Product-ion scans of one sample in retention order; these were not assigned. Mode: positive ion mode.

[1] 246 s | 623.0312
over 25%:
477.9841	540.0035	623.0309
5 to 25%:
331.9444	333.9400	393.9632	413.9678	415.9642	455.9818	457.9773	475.9900	541.0065	558.0135
up to 5%:
269.9247	289.9320	351.9493	353.9452	478.9767

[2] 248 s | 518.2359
over 25%:
215.1274	233.1390	422.1884	482.2140	516.2912
5 to 25%:
150.0342	161.0754	162.0358	178.0302	187.1296	189.1463	190.0311	191.0898	217.1400	224.0402	245.1402	250.0570	392.1786	394.1954	423.1939	483.2132	500.2289

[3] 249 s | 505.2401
over 25%:
148.0185	215.1260	216.0133	218.0298	352.2159	408.2107	426.2204	468.2330	486.2435
5 to 25%:
119.0607	133.0779	147.0961	159.0965	380.2162	381.2162	398.2268	444.2324	487.2454	488.2563	490.2402	503.2887	505.2404

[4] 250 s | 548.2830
over 25%:
72.0151	114.0302	156.0450	174.0566	249.1701	460.2652	520.2865	546.2679
5 to 25%:
132.0426	157.0491	187.1296	201.1452	442.2542	458.2499	468.2339	470.2484	486.2422	488.2585	502.2739	528.2505	530.2685	548.2805

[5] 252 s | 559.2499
over 25%:
559.2491
5 to 25%:
527.2213	541.2404
up to 5%:
72.0162	114.0313	156.0445	189.0741	411.2084	412.2113	499.2326	515.2737	517.2281	528.2258	529.2302	532.2477	532.2849	542.2407	543.2216	544.2437	556.2581	557.2603	557.3062

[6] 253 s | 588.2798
over 25%:
546.2664	586.2617	588.2787
5 to 25%:
224.0758	249.1705	547.2725	559.2479
up to 5%:
86.0337	87.0161	151.0915	193.0566	231.1575	386.2261	414.2212	472.2618	500.2606	510.2425	528.2549	545.2340	548.2789	570.2299	585.2886

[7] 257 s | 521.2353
over 25%:
133.0786	135.0939	159.0965	179.0146	201.1468	295.1562	351.1874	361.1718	379.1823	397.1947	398.1965	410.2246	415.2080	425.1899	443.2017	457.2151	485.2133	503.2214
5 to 25%:
313.1665	407.1779	439.2048	521.2352

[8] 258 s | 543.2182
over 25%:
299.1889	310.0843	395.1741	525.2035	528.2605	540.2499	541.2537	541.3157	543.2165
5 to 25%:
119.0610	156.0461	171.0085	184.0545	250.0626	321.1698	339.1869	468.2315	495.2785	513.2048	523.3366	526.2159	527.2373

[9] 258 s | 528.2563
over 25%:
114.0306	145.0801	156.0423	163.0195	164.0472	174.0568	189.1462	203.1623	424.2334	468.2352	470.2482	485.2058	488.2561	514.2787	528.2557
5 to 25%:
171.0967	356.2151	453.2336	454.2480	525.2925	526.2413	526.2822

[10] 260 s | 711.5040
over 25%:
367.2361	368.2401
5 to 25%:
233.0965	341.1429	351.2074	365.2237	366.2194	367.1790	369.2411	381.2165	385.1786	400.1987	530.2720	592.2941	708.3253	708.4075	709.3340	709.4059
up to 5%:
352.2085	367.1433	532.2838	648.2898

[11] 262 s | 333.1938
over 25%:
333.1937
5 to 25%:
105.0451	121.0778	133.0760	139.0939	157.0822	185.1158
up to 5%:
93.0421	95.0571	106.0549	107.0593	109.0392	129.0482	130.9769	134.9761	167.0080	171.0963	188.1302	228.0691	237.1119	261.1332	289.0949

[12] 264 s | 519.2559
over 25%:
127.0889	159.0966	183.0977	211.0952	239.0914	277.1101	295.1203	297.1738	363.1866	381.1983	409.1938	469.2161	487.2287	516.2913	517.2967	519.2557
5 to 25%:
145.0791	191.0159	195.0991	229.1072	249.1147	391.1815

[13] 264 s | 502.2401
over 25%:
159.0969	442.2200	487.2278	502.2404
5 to 25%:
103.0140	133.0779	145.0804	147.0947	157.0815	183.0970	185.1139	199.0953	201.1455	209.1108	239.0906	279.0876	363.1885	378.1971	396.2129	424.2176	460.2206	484.2291

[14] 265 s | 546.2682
over 25%:
156.0447	296.0655	468.2329	528.2559	546.2662
5 to 25%:
72.0154	114.0306	174.0564	180.0473	192.0479	210.0599	213.1472	231.1593	238.0571	440.2359	458.2484	469.2378	486.2430	500.2579	518.2773	529.2614	530.3112

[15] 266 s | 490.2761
over 25%:
472.2656	473.2689
5 to 25%:
131.0107	234.0601	252.0717	268.0678	426.2560	454.2529	488.2402	490.2760
up to 5%:
98.0367	109.0756	145.0805	147.0958	149.1129	161.1164	191.1626	240.0702	269.0732	367.1820	470.2524	474.2673

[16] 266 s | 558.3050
over 25%:
555.2189	556.2889	558.3057
5 to 25%:
107.0623	109.0760	119.0623	135.0938	161.1123	203.1621	217.1791	335.2070	358.2709	452.2723	511.2255	512.2325	514.2756	527.2133	528.2870	540.2878	555.3125	556.2206
up to 5%:
515.2819

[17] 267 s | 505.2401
over 25%:
211.0961	239.0921	505.2401
5 to 25%:
99.0544	131.0633	133.0793	145.0793	157.0814	169.0825	175.0923	183.0993	199.0938	203.0884	229.1062	277.1095	295.1215	297.1711	363.1864	381.1995	487.2275	488.2547	502.2745

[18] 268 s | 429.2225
over 25%:
408.2682	409.2714	426.2819
5 to 25%:
135.0954	145.0796	149.1094	187.1314	226.1674	254.1629	266.1601	270.1958	272.1733	279.1609	325.2161	353.1926	362.2585	363.2601	371.2033	393.2079	410.2766	427.2801	429.2261

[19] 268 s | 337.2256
over 25%:
335.2099	337.2241
5 to 25%:
133.0792	135.0951
up to 5%:
79.0259	91.0277	98.9487	117.0488	136.0993	145.0269	149.0749	155.0627	161.1149	179.0883	192.9401	201.0768	239.1271	255.1428	293.0937	294.2324	295.1445	317.2009

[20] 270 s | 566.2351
over 25%:
546.2678	547.2700	564.2795
5 to 25%:
426.2590	516.2969	522.2424	548.2786	566.2349
up to 5%:
135.0932	214.0578	215.1656	268.0711	335.2070	418.2531	424.2048	456.2687	460.2629	518.2690	523.2459	538.2772	549.2684	563.2957

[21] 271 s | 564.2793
over 25%:
546.2675	547.2713	564.2802
5 to 25%:
548.2758
up to 5%:
119.0606	184.0564	189.1452	201.1490	215.1623	249.1684	250.0561	335.2091	418.2514	418.2924	424.2020	442.2452	460.2621	516.2896	518.2707	528.2646	561.3305	562.3152

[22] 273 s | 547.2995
over 25%:
544.3241	545.3276
5 to 25%:
119.0621	132.0811	135.0575	184.0555	210.0958	340.1312	468.3059	547.3043
up to 5%:
86.0322	147.0955	157.0804	276.1121	353.1969	368.2884	387.3056	413.2240	469.3098	498.3058	529.2961	545.2388

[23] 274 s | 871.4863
over 25%:
335.2096
5 to 25%:
336.2135	337.2231
up to 5%:
338.2264	557.2346	558.2377

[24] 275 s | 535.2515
over 25%:
133.0781	135.0946	147.0952	151.0180	201.1467	249.1497	267.1613	295.1568	309.1738	333.1749	351.1863	353.1650	361.1722	369.1973	371.1765	379.1829	397.1949	407.1788	439.2057	457.2175	517.2399	532.2868

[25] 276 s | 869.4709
over 25%:
335.2097
5 to 25%:
336.2135	337.2235
up to 5%:
331.1764	332.1806	338.2274	554.2736	555.2621	557.2332	558.2372

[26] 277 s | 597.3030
over 25%:
337.2645	554.2745
5 to 25%:
338.2693	344.1041	490.2574	555.2725	555.3640	557.2314	558.2414	572.2834	594.3527	595.3297
up to 5%:
81.0417	97.0765	147.0947	161.1124	466.2625	509.2730	559.2551	573.2841	578.2689	594.3904

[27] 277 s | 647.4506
over 25%:
335.2096
5 to 25%:
336.2121	337.2251
up to 5%:
177.0739	189.1483	203.1622	331.1776	332.1787	333.1956	338.2291	353.1962	367.2361	469.2115	470.2513	627.3383	628.3513	632.3084	644.3115	644.3964	645.3878

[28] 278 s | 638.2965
over 25%:
216.0858	388.1319	602.2747	603.2791	638.2955
5 to 25%:
105.0453	176.0882	188.0893	231.1212	249.1349	282.1005	324.1111	331.1799	335.2097	389.1349	420.2508	448.2431	449.2448	466.2529	532.2661	604.2783	620.2874

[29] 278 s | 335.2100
over 25%:
335.2088
5 to 25%:
98.9496	107.0609	176.1252
up to 5%:
81.0418	93.0415	109.0773	120.0565	121.0776	130.9796	134.0787	135.0948	171.0980	175.0889	175.1264	178.0658	195.0852	211.0880	221.0989	243.2039	251.1305	333.1941

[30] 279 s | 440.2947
over 25%:
270.1576	422.2857	423.2882	440.2945
5 to 25%:
156.0441	226.1279	250.1314	251.0790	266.1980	268.1783	269.0928	271.1596	284.2102	287.1052	299.2469	325.2158	351.1749	369.1874	376.2760	394.2854	404.2737	424.2934

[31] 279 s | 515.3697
over 25%:
410.2612	428.2734	456.2705	498.2820	499.2863
5 to 25%:
114.0309	156.0452	174.0567	190.0679	196.0794	209.0867	224.0766	236.0774	284.1014	341.2024	354.2339	411.2654	429.2762	438.2585	457.2721	470.2827	512.2599

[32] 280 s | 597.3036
over 25%:
337.2643
5 to 25%:
98.9583	154.9898	173.0010	261.0221	263.2233	338.2677
up to 5%:
81.0417	95.0596	107.0593	109.0760	121.0778	123.0929	135.0952	137.1105	149.1110	163.1287	175.1295	245.2124	317.0528	335.0653	339.2695

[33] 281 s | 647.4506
over 25%:
331.1773	333.1957	335.2112	343.2146	459.1986	578.2740
5 to 25%:
215.1249	233.1362	332.1793	334.1956	336.2096	337.2207	427.1712	441.1831	457.1835	587.2739	610.3007	629.3348	630.3447	644.3679	645.3045	645.3615

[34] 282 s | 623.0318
over 25%:
477.9868	540.0038	558.0146	623.0309
5 to 25%:
331.9443	351.9521	393.9633	413.9731	415.9659	455.9811	457.9794	475.9903	541.0048
up to 5%:
289.9304	478.9796

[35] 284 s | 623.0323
over 25%:
477.9854	540.0042	623.0314
5 to 25%:
331.9440	393.9625	413.9727	415.9647	455.9827	475.9905	541.0061	558.0128	580.2889
up to 5%:
289.9324	351.9514	457.9774	478.9826

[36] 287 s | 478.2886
over 25%:
337.2644	338.2679
5 to 25%:
81.0422	83.0582	95.0595	109.0767	121.0777	277.0688	306.2682	339.2709	435.2602	463.2536
up to 5%:
97.0749	119.0625	123.0924	133.0791	135.0937	245.2114	249.0722	261.0733	263.2240	476.2917

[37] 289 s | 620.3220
over 25%:
477.9848	540.0034	558.0148	618.2915	620.3218
5 to 25%:
198.0755	244.0826	283.0064	331.9428	339.2804	351.9510	393.9648	413.9713	415.9637	455.9816	475.9895	541.0063
up to 5%:
289.9297	373.9553	416.1258	457.9807	544.3036

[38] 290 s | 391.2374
over 25%:
391.2385
5 to 25%:
260.1505	335.1799
up to 5%:
67.0234	119.0622	123.0928	175.0964	249.1505	267.1540	273.0912	317.1737	352.1817

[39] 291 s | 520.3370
over 25%:
184.0548
5 to 25%:
86.0692	104.0817	124.9766	185.0585	520.3363
up to 5%:
105.0849	258.0966	337.2649	502.3256	503.3290

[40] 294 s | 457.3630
over 25%:
208.0440	412.2414	413.2451
5 to 25%:
107.0612	121.0768	189.1443	209.0462	222.0594	236.0763	414.2470	440.2361	455.2455
up to 5%:
95.0592	119.0628	133.0790	147.0941	161.1118	190.1499	204.0139	205.1763	215.1643	457.3687

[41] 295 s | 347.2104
over 25%:
347.2095
up to 5%:
133.0774	135.0914	149.0760	149.1131	161.1103	177.0023	340.0944	345.1901	345.2331

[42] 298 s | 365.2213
over 25%:
365.2209
5 to 25%:
225.0941	363.2047
up to 5%:
121.0804	135.0949	143.0698	145.0797	150.0279	183.0973	187.0922	223.0761	292.2180	326.2039

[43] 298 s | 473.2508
over 25%:
456.2694	457.2737
5 to 25%:
131.0107	135.0947	157.0799	185.1139	199.1307	227.1283	234.0608	252.0720	255.1949	283.1927	311.1894	455.2368
up to 5%:
145.0799	171.0966	200.1356	213.1122	284.1989	366.2333	367.2205	458.2750

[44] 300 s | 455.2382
over 25%:
337.2640
5 to 25%:
95.0588	109.0765	120.9431	121.0770	123.0940	133.0792	135.0935	147.0961	157.0810	159.0974	161.1122	175.1298	189.1447	194.9856	199.1307	283.1925	338.2668	359.2465	412.2436	436.3001	437.3047

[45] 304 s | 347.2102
over 25%:
347.2102
5 to 25%:
95.0596	147.0213
up to 5%:
93.0418	109.0760	121.0764	145.0799	147.0922	209.0570	229.0787	260.0547	345.1906

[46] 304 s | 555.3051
over 25%:
86.0327	555.3056
5 to 25%:
87.0358	119.0621	133.0792	138.0322	147.0953	161.1122	203.1625	217.1791	394.2312	454.2538	470.2486	495.2821	513.2939
up to 5%:
95.0595	105.0454	175.1283	354.2326	412.2390	450.2564	478.2530

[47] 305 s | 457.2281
over 25%:
268.1775	436.2996	437.3049	454.3115
5 to 25%:
95.0590	194.9859	212.1124	213.1161	220.1888	266.1980	269.1788	284.2101	285.2146	337.2646	338.2705	390.2921	391.2991	412.2402	422.2831	438.3056	455.3125	457.2292

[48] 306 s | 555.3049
over 25%:
86.0331	555.3057
5 to 25%:
119.0612	133.0811	161.1129	217.1780	218.1860	382.2315	470.2497	487.1933	495.2806	499.2643	513.2954	533.2088	552.2576	553.2579	553.3167
up to 5%:
87.0358	410.2276	497.1865	508.2602	553.3583

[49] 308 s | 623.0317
over 25%:
540.0037	623.0323
5 to 25%:
317.1985	331.9450	333.1624	351.1755	351.9509	369.1882	393.9640	413.9706	415.9657	455.9839	475.9895	477.9856	541.0040	558.0161	621.3917
up to 5%:
289.9316	331.1776	353.9472	395.9600

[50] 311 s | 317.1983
over 25%:
317.1977
5 to 25%:
95.0574	143.0651	145.0786	147.0968	149.0713	163.0900	275.0453

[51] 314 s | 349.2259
over 25%:
349.2247
5 to 25%:
105.0448	209.0970	347.2069
up to 5%:
184.8781

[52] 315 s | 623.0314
over 25%:
477.9856	540.0033	623.0319
5 to 25%:
289.9309	331.9454	351.9525	393.9649	413.9707	415.9698	455.9832	457.9782	475.9878	541.0065	558.0146
up to 5%:
125.9689	315.2196

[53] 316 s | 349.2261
over 25%:
349.2251
5 to 25%:
347.2093
up to 5%:
94.0408	111.0607	123.0945	135.0927	163.0964	165.0741	187.1272	235.1145	265.1272	272.9122

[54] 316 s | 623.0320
over 25%:
477.9834	540.0049	558.0150	623.0327
5 to 25%:
315.2226	331.9449	393.9639	413.9699	415.9648	455.9845	475.9912	541.0076
up to 5%:
289.9350	351.9522	457.9817	559.0233

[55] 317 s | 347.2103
over 25%:
347.2104
5 to 25%:
98.9494	145.0802	345.1947
up to 5%:
83.0583	109.0740	193.1022

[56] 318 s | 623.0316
over 25%:
477.9851	540.0040	558.0153	623.0311
5 to 25%:
144.0428	331.9429	351.9538	393.9636	413.9715	415.9671	455.9815	475.9895	541.0078	620.3085	621.3090
up to 5%:
289.9297

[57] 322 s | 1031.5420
over 25%:
495.2319	496.2353	527.2588
5 to 25%:
497.2388	528.2621
up to 5%:
525.2435	529.2653

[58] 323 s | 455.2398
over 25%:
208.0439	412.2417	413.2449
5 to 25%:
199.1308	222.0590	283.1943	414.2481
up to 5%:
85.0013	105.0452	119.0619	129.0468	135.0943	143.0640	145.0799	157.0813	159.0953	171.0973	185.1130	209.0464	227.1262	228.1298	236.0767

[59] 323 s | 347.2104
over 25%:
347.2125
5 to 25%:
143.0702	145.0790	151.0145	161.1119	170.0842	171.0992	261.0556	304.1122	327.0650	329.1718

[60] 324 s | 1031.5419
over 25%:
527.2590	528.2621
5 to 25%:
495.2323	496.2349	529.2643
up to 5%:
455.2374	456.2414	497.2395	509.2491	524.2583	525.2592

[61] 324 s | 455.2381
over 25%:
135.0947	143.0631	157.0804	199.1307	227.1267	268.1772	283.1946	412.2429
5 to 25%:
85.0011	105.0437	133.0797	145.0794	159.0963	161.1118	185.1131	187.1307	200.1328	222.1691	240.1785	255.2006	269.1775	281.1769

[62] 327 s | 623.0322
over 25%:
477.9843	540.0031	558.0154	623.0312
5 to 25%:
289.9316	331.9442	351.9523	393.9640	413.9718	415.9668	455.9804	457.9767	475.9907	541.0080
up to 5%:
373.9571	478.9907

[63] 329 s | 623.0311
over 25%:
477.9848	540.0034	623.0314
5 to 25%:
331.9456	393.9633	413.9715	415.9637	455.9831	457.9774	475.9895	541.0068	558.0142
up to 5%:
351.9507

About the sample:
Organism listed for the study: Several mushrooms species
Mass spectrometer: impact HD
Sample: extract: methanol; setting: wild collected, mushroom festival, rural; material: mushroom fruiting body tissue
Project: Mount Pisgah Mushrooms 2019 Samples
MassIVE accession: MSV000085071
